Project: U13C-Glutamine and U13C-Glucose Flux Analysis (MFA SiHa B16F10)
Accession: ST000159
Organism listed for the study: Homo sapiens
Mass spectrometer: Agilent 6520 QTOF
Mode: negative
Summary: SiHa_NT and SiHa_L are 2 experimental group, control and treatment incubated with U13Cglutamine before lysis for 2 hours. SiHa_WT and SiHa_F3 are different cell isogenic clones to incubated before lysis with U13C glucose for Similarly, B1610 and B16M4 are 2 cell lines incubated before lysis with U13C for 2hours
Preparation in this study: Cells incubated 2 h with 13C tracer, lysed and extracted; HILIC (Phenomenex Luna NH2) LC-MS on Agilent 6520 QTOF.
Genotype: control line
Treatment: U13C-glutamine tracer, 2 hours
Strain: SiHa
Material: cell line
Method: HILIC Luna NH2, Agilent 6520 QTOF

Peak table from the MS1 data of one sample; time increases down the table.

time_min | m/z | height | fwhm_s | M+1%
23.50 | 576.820 | 1.2e3 | 85 | -
23.50 | 443.870 | 1.1e3 | 54 | -
23.50 | 562.823 | 1.1e3 | 7 | -
23.52 | 762.763 | 1.4e3 | 10 | -
23.52 | 285.095 | 1.0e3 | 7 | -
23.54 | 561.818 | 1.6e3 | 37 | -
23.54 | 296.881 | 1.4e3 | 35 | -
23.55 | 597.825 | 1.6e3 | 7 | -
23.55 | 198.953 | 1.3e3 | 15 | -
23.55 | 702.797 | 1.2e3 | 90 | -
23.55 | 373.863 | 1.1e3 | 55 | -
23.55 | 94.980 | 1.1e3 | 9 | -
23.55 | 664.781 | 1.0e3 | 94 | -
23.57 | 379.909 | 2.4e3 | 319 | -
23.57 | 356.846 | 1.3e3 | 45 | -
23.57 | 733.769 | 1.2e3 | 76 | -
23.59 | 276.879 | 2.4e3 | 124 | -
23.59 | 512.798 | 1.2e3 | 19 | -
23.59 | 382.904 | 1.1e3 | 82 | -
23.60 | 286.914 | 1.2e3 | 18 | -
23.60 | 450.799 | 1.2e3 | 7 | -
23.62 | 502.837 | 2.9e3 | 273 | 29
23.62 | 559.808 | 1.6e3 | 249 | -
23.62 | 614.783 | 1.2e3 | 68 | -
23.64 | 195.906 | 1.5e3 | 16 | -
23.64 | 863.742 | 1.1e3 | 178 | -
23.65 | 176.979 | 1.3e3 | 30 | -
23.65 | 417.874 | 1.1e3 | 21 | -
23.65 | 311.091 | 1.1e3 | 23 | -
23.67 | 581.813 | 2.0e3 | 279 | -
23.67 | 865.739 | 1.2e3 | 217 | -
23.69 | 264.008 | 1.6e3 | 183 | -
23.69 | 350.854 | 1.3e3 | 8 | -
23.70 | 716.760 | 1.6e3 | 121 | -
23.70 | 146.030 | 1.0e3 | 26 | -
23.72 | 319.888 | 2.0e3 | 77 | -
23.74 | 683.789 | 2.1e3 | 261 | -
23.74 | 597.819 | 1.7e3 | 134 | -
23.74 | 698.760 | 1.2e3 | 53 | -
23.75 | 452.824 | 1.7e3 | 90 | -
23.75 | 598.818 | 1.2e3 | 12 | -
23.77 | 544.845 | 1.7e3 | 115 | -
23.77 | 390.814 | 1.4e3 | 27 | -
23.77 | 882.746 | 1.1e3 | 99 | -
23.79 | 392.848 | 1.6e3 | 44 | -
23.79 | 604.808 | 1.2e3 | 8 | -
23.79 | 285.096 | 1.2e3 | 19 | -
23.79 | 673.777 | 1.0e3 | 12 | -
23.80 | 253.020 | 2.3e3 | 276 | -
23.80 | 674.793 | 1.3e3 | 77 | -
23.80 | 196.992 | 1.1e3 | 10 | -
23.82 | 700.797 | 2.7e3 | 248 | -
23.82 | 174.058 | 1.8e3 | 10 | -
23.82 | 150.942 | 1.2e3 | 36 | -
23.82 | 717.760 | 1.2e3 | 230 | -
23.84 | 176.978 | 1.2e3 | 14 | -
23.84 | 582.810 | 1.1e3 | 65 | -
23.85 | 562.820 | 1.2e3 | 10 | -
23.85 | 255.233 | 1.1e3 | 80 | -
23.89 | 381.906 | 1.8e3 | 119 | -
23.89 | 598.820 | 1.5e3 | 129 | -
23.89 | 422.862 | 1.4e3 | 161 | -
23.90 | 503.836 | 1.0e3 | 28 | -
23.92 | 295.889 | 1.8e3 | 36 | -
23.92 | 285.047 | 1.7e3 | 40 | -
23.94 | 208.932 | 1.2e3 | 5 | -
23.94 | 275.109 | 1.2e3 | 8 | -
23.94 | 345.014 | 1.1e3 | 70 | -
23.94 | 235.922 | 1.1e3 | 50 | -
23.95 | 332.879 | 1.8e3 | 11 | -
23.95 | 276.926 | 1.6e3 | 22 | -
23.95 | 680.772 | 1.1e3 | 7 | -
23.95 | 272.088 | 1.0e3 | 16 | -
23.97 | 314.881 | 2.5e3 | 26 | -
23.97 | 702.801 | 1.1e3 | 8 | -
23.99 | 699.794 | 1.9e3 | 227 | -
23.99 | 613.788 | 1.3e3 | 13 | -
23.99 | 562.832 | 1.3e3 | 28 | -
23.99 | 285.100 | 1.1e3 | 11 | -
24.00 | 350.913 | 1.7e3 | 39 | -
24.00 | 168.964 | 1.4e3 | 20 | -
24.02 | 880.022 | 1.5e3 | 268 | -
24.02 | 664.776 | 1.0e3 | 21 | -
24.04 | 760.767 | 3.2e3 | 262 | -
24.07 | 345.015 | 1.1e3 | 28 | -
24.09 | 260.919 | 3.1e3 | 242 | -
24.09 | 176.930 | 2.5e3 | 38 | -
24.10 | 195.906 | 1.5e3 | 37 | -
24.10 | 276.929 | 1.5e3 | 11 | -
24.12 | 438.883 | 1.1e3 | 39 | -
24.12 | 382.903 | 1.1e3 | 26 | -
24.14 | 198.954 | 1.4e3 | 27 | -
24.15 | 561.814 | 1.5e3 | 40 | -
24.17 | 708.775 | 1.2e3 | 106 | -
24.17 | 208.933 | 1.2e3 | 8 | -
24.19 | 681.792 | 2.5e3 | 263 | -
24.20 | 742.757 | 1.5e3 | 139 | -
24.20 | 373.861 | 1.3e3 | 26 | -
24.22 | 330.893 | 1.7e3 | 15 | -
24.24 | 630.793 | 1.5e3 | 87 | -
